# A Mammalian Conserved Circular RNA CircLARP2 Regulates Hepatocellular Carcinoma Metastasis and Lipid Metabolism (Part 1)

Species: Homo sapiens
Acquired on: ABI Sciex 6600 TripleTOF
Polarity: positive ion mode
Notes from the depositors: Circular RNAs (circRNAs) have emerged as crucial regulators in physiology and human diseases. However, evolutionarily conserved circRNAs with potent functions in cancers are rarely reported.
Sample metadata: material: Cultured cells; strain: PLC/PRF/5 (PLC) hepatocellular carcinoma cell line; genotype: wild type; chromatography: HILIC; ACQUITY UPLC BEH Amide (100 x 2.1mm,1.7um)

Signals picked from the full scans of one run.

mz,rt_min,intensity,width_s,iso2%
1073.898,16.46,1.6e6,7,-
1499.066,16.47,8.9e6,8,44
983.850,16.47,4.8e6,7,-
797.661,16.47,4.3e6,7,20
718.815,16.47,2.2e6,5,-
599.502,16.49,9.8e6,10,-
802.705,16.49,4.8e6,7,31
519.440,16.49,4.3e6,10,-
1036.884,16.49,2.1e6,8,-
1471.957,16.49,1.9e6,8,-
1475.985,16.50,1.1e7,8,60
1009.865,16.50,3.3e6,8,27
688.696,16.50,1.6e6,7,-
971.849,16.52,4.6e6,8,30
823.677,16.52,4.1e6,11,16
984.853,16.52,2.9e6,8,-
1389.978,16.53,8.9e6,8,36
627.534,16.53,7.3e6,9,-
1408.007,16.53,4.8e6,8,-
1411.958,16.53,3.4e6,8,-
1035.881,16.53,2.2e6,9,-
1097.896,16.53,1.9e6,6,-
830.723,16.53,1.8e6,20,-
1363.964,16.53,1.6e6,8,38
1497.050,16.55,3.6e6,9,-
862.706,16.55,2.7e6,6,-
694.612,16.55,2.3e6,6,-
564.506,16.55,1.8e6,14,-
1481.026,16.57,4.0e6,21,-
722.643,16.57,2.7e6,6,-
1024.830,16.57,1.6e6,7,-
1434.023,16.58,1.5e7,9,23
1437.974,16.58,1.1e7,8,39
998.814,16.58,5.0e6,6,-
970.784,16.58,4.8e6,6,-
972.797,16.58,4.8e6,5,-
944.768,16.58,3.0e6,5,-
996.799,16.58,2.0e6,6,-
1502.000,16.58,1.4e6,10,-
1442.009,16.60,1.7e7,8,43
